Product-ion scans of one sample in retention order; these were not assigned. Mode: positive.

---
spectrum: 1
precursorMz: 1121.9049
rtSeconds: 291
mass: [120.082, 136.077, 169.137, 197.131, 231.173, 292.134, 310.219, 421.179, 441.313, 730.966, 731.467, 744.093, 1008.564, 1094.690]
height: [628, 663, 986, 767, 685, 610, 917, 614, 973, 1000, 888, 719, 679, 660]

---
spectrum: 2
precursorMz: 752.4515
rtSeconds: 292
mass: [86.097, 120.082, 136.078, 169.136, 183.156, 185.167, 197.131, 213.163, 231.174, 233.167, 261.164, 292.135, 374.250, 425.257]
height: [813, 538, 461, 539, 323, 522, 353, 343, 623, 610, 1000, 244, 420, 233]

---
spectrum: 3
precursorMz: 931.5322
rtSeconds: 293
mass: [136.078, 143.119, 169.136, 231.174, 233.132, 261.128, 613.815, 649.333, 649.836, 722.866, 723.369, 734.385, 779.410, 779.910]
height: [526, 800, 533, 916, 633, 442, 404, 1000, 556, 487, 489, 489, 574, 468]

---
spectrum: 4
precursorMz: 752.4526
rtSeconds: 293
mass: [86.097, 120.082, 136.078, 143.119, 169.135, 171.116, 185.167, 231.173, 233.132, 261.128, 613.814, 649.332, 749.939, 750.441]
height: [287, 396, 606, 1000, 274, 290, 369, 244, 852, 299, 278, 379, 446, 395]

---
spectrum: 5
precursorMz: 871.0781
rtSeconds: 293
mass: [120.082, 187.148, 188.149, 215.142, 278.154, 295.144, 296.163, 323.176, 392.200, 395.236, 410.211, 491.272, 640.377, 641.377]
height: [297, 1000, 107, 298, 126, 148, 126, 241, 428, 148, 226, 137, 339, 137]

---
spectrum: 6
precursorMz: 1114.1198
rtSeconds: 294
mass: [169.138, 197.131, 227.106, 326.176, 455.271, 475.232, 476.235, 583.336, 584.333, 638.360, 640.374, 728.405, 1032.623, 1057.557]
height: [402, 349, 395, 449, 269, 1000, 262, 754, 295, 288, 422, 347, 301, 448]

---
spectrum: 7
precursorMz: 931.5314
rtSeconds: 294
mass: [86.097, 136.077, 143.119, 171.115, 231.174, 233.132, 261.128, 613.814, 649.334, 649.834, 722.868, 723.369, 779.412, 779.913]
height: [378, 583, 802, 366, 1000, 591, 444, 406, 873, 614, 519, 404, 469, 375]

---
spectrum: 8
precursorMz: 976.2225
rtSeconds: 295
mass: [136.077, 169.135, 182.048, 183.152, 197.133, 231.174, 258.112, 263.073, 292.134, 339.208, 441.314, 473.216, 672.313, 932.471]
height: [683, 666, 662, 654, 478, 1000, 482, 939, 579, 628, 553, 622, 523, 596]

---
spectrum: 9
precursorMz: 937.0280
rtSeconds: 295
mass: [86.097, 120.082, 136.078, 143.119, 171.115, 187.148, 231.175, 233.131, 243.175, 244.134, 261.127, 613.817, 649.331, 649.833]
height: [249, 338, 276, 1000, 356, 539, 384, 794, 458, 246, 380, 328, 433, 360]

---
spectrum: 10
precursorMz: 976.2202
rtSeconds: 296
mass: [136.077, 169.136, 182.047, 183.151, 211.147, 231.174, 258.112, 263.074, 292.135, 339.209, 441.313, 473.215, 672.314, 932.471]
height: [857, 532, 552, 815, 458, 1000, 451, 922, 503, 588, 689, 619, 607, 490]

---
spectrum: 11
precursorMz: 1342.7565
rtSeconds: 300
mass: [136.078, 159.093, 227.107, 229.158, 230.160, 326.176, 475.229, 476.231, 583.334, 584.340, 638.362, 1032.627, 1057.556, 1058.559]
height: [213, 204, 268, 1000, 201, 305, 909, 222, 531, 180, 229, 180, 323, 202]

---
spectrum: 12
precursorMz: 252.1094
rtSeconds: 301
mass: [173.086, 177.026, 178.029, 190.035, 194.031, 204.051, 205.058, 206.066, 220.083, 221.090, 222.062, 223.064, 237.084, 252.109]
height: [41, 228, 40, 112, 66, 440, 778, 310, 1000, 628, 477, 60, 105, 97]

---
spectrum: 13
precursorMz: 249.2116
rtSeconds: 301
mass: [160.075, 173.087, 174.092, 177.026, 178.033, 190.036, 194.032, 204.050, 205.058, 206.066, 220.082, 221.091, 222.062, 237.085]
height: [44, 78, 31, 219, 45, 214, 108, 518, 811, 294, 1000, 616, 546, 142]

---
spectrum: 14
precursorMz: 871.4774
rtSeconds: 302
mass: [120.081, 159.114, 187.148, 215.142, 226.123, 295.145, 296.165, 323.177, 392.199, 395.235, 410.210, 491.270, 640.376, 641.387]
height: [414, 162, 1000, 353, 155, 211, 190, 320, 466, 180, 214, 189, 277, 151]

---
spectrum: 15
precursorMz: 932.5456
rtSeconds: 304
mass: [86.097, 136.078, 169.135, 183.151, 197.131, 211.146, 231.174, 258.112, 292.134, 339.209, 410.249, 441.314, 801.445, 914.532]
height: [421, 792, 1000, 510, 705, 553, 702, 369, 534, 696, 417, 437, 482, 418]

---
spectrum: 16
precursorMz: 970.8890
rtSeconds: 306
mass: [136.077, 169.136, 183.152, 211.148, 219.083, 231.174, 339.208, 344.133, 410.247, 441.315, 656.319, 670.404, 730.965, 916.475]
height: [471, 453, 499, 537, 469, 1000, 949, 496, 450, 541, 618, 457, 418, 463]

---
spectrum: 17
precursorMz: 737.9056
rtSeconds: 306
mass: [86.097, 120.083, 136.077, 171.078, 183.152, 211.146, 219.083, 231.174, 247.079, 339.208, 410.248, 557.317, 607.812, 670.402]
height: [239, 135, 397, 951, 514, 224, 1000, 325, 174, 327, 246, 153, 140, 164]

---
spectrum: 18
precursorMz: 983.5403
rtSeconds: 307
mass: [171.079, 183.152, 211.147, 219.083, 231.174, 247.078, 339.207, 344.132, 744.341, 901.180, 901.512, 901.850, 902.178, 983.537]
height: [81, 144, 86, 178, 88, 82, 113, 99, 69, 128, 194, 124, 93, 1000]

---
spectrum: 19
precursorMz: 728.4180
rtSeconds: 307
mass: [86.098, 136.077, 169.136, 171.079, 183.152, 197.130, 211.148, 219.083, 231.173, 292.133, 339.208, 410.248, 557.319, 670.402]
height: [467, 1000, 449, 602, 594, 358, 414, 672, 506, 403, 821, 586, 342, 385]

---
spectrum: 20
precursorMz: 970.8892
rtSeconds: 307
mass: [136.077, 169.136, 183.152, 197.132, 211.147, 219.083, 231.174, 339.208, 344.133, 410.248, 441.315, 656.318, 670.403, 916.476]
height: [511, 434, 561, 397, 525, 527, 1000, 953, 485, 483, 538, 597, 447, 422]

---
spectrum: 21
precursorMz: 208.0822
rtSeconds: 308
mass: [137.031, 152.018, 165.027, 165.998, 166.029, 167.024, 178.034, 179.038, 180.031, 192.051, 193.058, 194.059, 197.016, 208.082]
height: [24, 36, 757, 41, 49, 27, 419, 30, 17, 129, 193, 17, 18, 1000]

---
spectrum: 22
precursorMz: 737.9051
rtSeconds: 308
mass: [70.066, 86.097, 136.077, 171.079, 183.152, 211.147, 219.083, 220.085, 231.173, 247.078, 339.207, 410.247, 607.309, 621.307]
height: [180, 341, 350, 1000, 620, 250, 960, 134, 311, 151, 320, 279, 175, 137]

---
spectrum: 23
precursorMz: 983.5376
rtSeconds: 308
mass: [183.152, 211.147, 219.084, 231.173, 247.081, 339.205, 344.132, 730.340, 744.338, 901.178, 901.513, 901.849, 945.528, 983.538]
height: [250, 125, 218, 162, 87, 104, 98, 75, 88, 94, 196, 113, 81, 1000]

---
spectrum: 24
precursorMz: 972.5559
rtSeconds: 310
mass: [136.077, 169.136, 183.152, 211.148, 219.084, 231.174, 247.079, 292.134, 339.209, 344.133, 410.246, 441.315, 656.321, 670.401]
height: [457, 388, 525, 585, 523, 1000, 335, 376, 822, 410, 377, 511, 422, 392]

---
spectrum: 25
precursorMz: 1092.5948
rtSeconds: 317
mass: [120.082, 187.148, 212.143, 323.176, 392.200, 393.201, 410.209, 491.270, 509.282, 526.280, 640.375, 641.377, 654.390, 673.349]
height: [286, 344, 242, 663, 1000, 298, 564, 492, 225, 250, 999, 480, 489, 237]

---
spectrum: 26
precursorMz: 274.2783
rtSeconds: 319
mass: [106.088, 230.251, 256.267, 274.278]
height: [48, 30, 179, 1000]

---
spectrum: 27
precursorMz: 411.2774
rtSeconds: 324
mass: [214.130, 409.263, 411.278]
height: [22, 183, 1000]

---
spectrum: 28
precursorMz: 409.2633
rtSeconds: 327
mass: [407.245, 409.262]
height: [64, 1000]

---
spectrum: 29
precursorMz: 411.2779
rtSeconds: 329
mass: [409.263, 411.277]
height: [739, 1000]

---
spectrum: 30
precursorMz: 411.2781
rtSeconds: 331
mass: [351.198, 409.263, 411.279]
height: [25, 379, 1000]

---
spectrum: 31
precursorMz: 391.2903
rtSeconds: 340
mass: [107.087, 145.102, 147.117, 149.133, 159.119, 199.151, 201.166, 213.166, 215.183, 309.263, 310.265, 337.257, 355.268, 356.273]
height: [182, 635, 227, 294, 207, 353, 215, 211, 252, 1000, 221, 273, 537, 176]

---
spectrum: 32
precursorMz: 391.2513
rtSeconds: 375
mass: [149.017, 391.252]
height: [39, 1000]

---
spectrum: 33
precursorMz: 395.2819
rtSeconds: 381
mass: [149.012, 257.144, 275.154, 329.203, 337.208, 379.317, 393.264, 395.281]
height: [32, 50, 44, 60, 38, 39, 109, 1000]

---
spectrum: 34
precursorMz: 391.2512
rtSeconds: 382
mass: [263.237, 275.159, 293.168, 337.205, 355.224, 369.203, 391.251]
height: [43, 144, 46, 39, 47, 39, 1000]

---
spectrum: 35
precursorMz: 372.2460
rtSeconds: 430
mass: [93.071, 107.087, 121.102, 131.002, 135.117, 149.013, 167.024, 196.114, 223.053, 261.221, 317.182, 318.186, 335.193, 336.194]
height: [138, 141, 102, 798, 120, 811, 577, 286, 102, 148, 896, 156, 1000, 194]

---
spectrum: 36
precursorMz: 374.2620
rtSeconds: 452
mass: [95.086, 109.101, 112.028, 121.035, 131.001, 149.013, 167.024, 206.125, 223.052, 263.238, 319.197, 337.209, 338.213, 355.220]
height: [84, 70, 103, 68, 334, 392, 190, 79, 86, 142, 204, 1000, 218, 141]

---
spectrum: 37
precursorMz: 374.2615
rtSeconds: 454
mass: [95.086, 109.102, 112.029, 121.102, 131.002, 149.013, 167.024, 197.121, 223.050, 263.238, 319.198, 337.208, 338.211, 355.219]
height: [149, 79, 142, 79, 323, 441, 215, 79, 110, 101, 247, 1000, 232, 173]

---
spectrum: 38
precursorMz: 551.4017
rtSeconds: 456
mass: [112.029, 131.002, 149.012, 167.023, 197.122, 206.127, 243.146, 263.237, 337.208, 338.212, 355.221, 374.262, 374.764, 375.266]
height: [239, 310, 462, 282, 371, 616, 403, 249, 816, 208, 209, 1000, 587, 168]

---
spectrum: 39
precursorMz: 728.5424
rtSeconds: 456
mass: [131.002, 197.122, 206.127, 243.146, 337.209, 374.261, 374.763, 375.264, 375.762, 376.259, 377.270, 378.271, 393.228]
height: [37, 32, 99, 96, 58, 450, 181, 61, 27, 22, 1000, 157, 25]

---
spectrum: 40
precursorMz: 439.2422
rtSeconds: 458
mass: [319.196, 320.201, 337.208, 338.214, 339.203, 355.219]
height: [221, 53, 1000, 200, 48, 208]

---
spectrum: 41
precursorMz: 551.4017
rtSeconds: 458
mass: [131.002, 149.013, 167.023, 197.121, 206.126, 243.145, 263.239, 319.197, 337.208, 338.212, 355.219, 374.262, 374.763, 375.264]
height: [147, 244, 107, 308, 298, 128, 97, 136, 730, 166, 115, 1000, 539, 137]

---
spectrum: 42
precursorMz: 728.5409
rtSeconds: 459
mass: [197.121, 206.126, 243.145, 337.208, 374.262, 374.763, 375.265, 375.766, 376.259, 377.270, 378.273, 393.235]
height: [62, 67, 54, 88, 922, 492, 145, 27, 21, 1000, 160, 23]

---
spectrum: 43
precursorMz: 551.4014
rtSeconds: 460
mass: [131.002, 149.013, 167.023, 197.121, 206.127, 243.145, 263.240, 319.198, 337.208, 338.212, 355.220, 374.261, 374.762, 375.264]
height: [197, 232, 121, 340, 291, 120, 90, 167, 898, 228, 137, 1000, 490, 118]

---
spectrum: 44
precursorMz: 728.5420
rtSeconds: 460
mass: [197.121, 206.126, 243.144, 337.208, 374.261, 374.763, 375.265, 377.270, 378.273]
height: [52, 50, 39, 72, 569, 298, 91, 1000, 150]

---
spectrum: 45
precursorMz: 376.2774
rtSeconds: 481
mass: [99.020, 112.027, 121.035, 131.003, 149.012, 167.025, 223.051, 244.152, 247.245, 265.254, 321.213, 339.224, 340.228, 357.235]
height: [88, 412, 126, 199, 274, 151, 353, 101, 98, 121, 218, 1000, 225, 396]

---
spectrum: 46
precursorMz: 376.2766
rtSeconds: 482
mass: [93.021, 95.085, 112.029, 121.035, 131.001, 149.013, 167.024, 223.050, 244.152, 321.211, 339.224, 340.228, 357.236, 358.244]
height: [69, 91, 418, 113, 341, 252, 159, 441, 90, 197, 1000, 253, 487, 88]

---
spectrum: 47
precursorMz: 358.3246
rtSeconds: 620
mass: [115.964, 133.973, 161.094, 203.143, 205.159, 217.164, 219.174, 220.176, 273.220, 274.225, 343.299]
height: [54, 80, 76, 95, 65, 56, 1000, 185, 104, 50, 111]

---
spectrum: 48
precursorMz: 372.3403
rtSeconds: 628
mass: [177.130, 217.158, 232.183, 233.191, 234.197]
height: [53, 217, 44, 1000, 142]

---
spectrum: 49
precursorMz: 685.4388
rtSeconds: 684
mass: [685.437]
height: [1000]

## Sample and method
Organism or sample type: Mus musculus
Instrument: impact
Preparation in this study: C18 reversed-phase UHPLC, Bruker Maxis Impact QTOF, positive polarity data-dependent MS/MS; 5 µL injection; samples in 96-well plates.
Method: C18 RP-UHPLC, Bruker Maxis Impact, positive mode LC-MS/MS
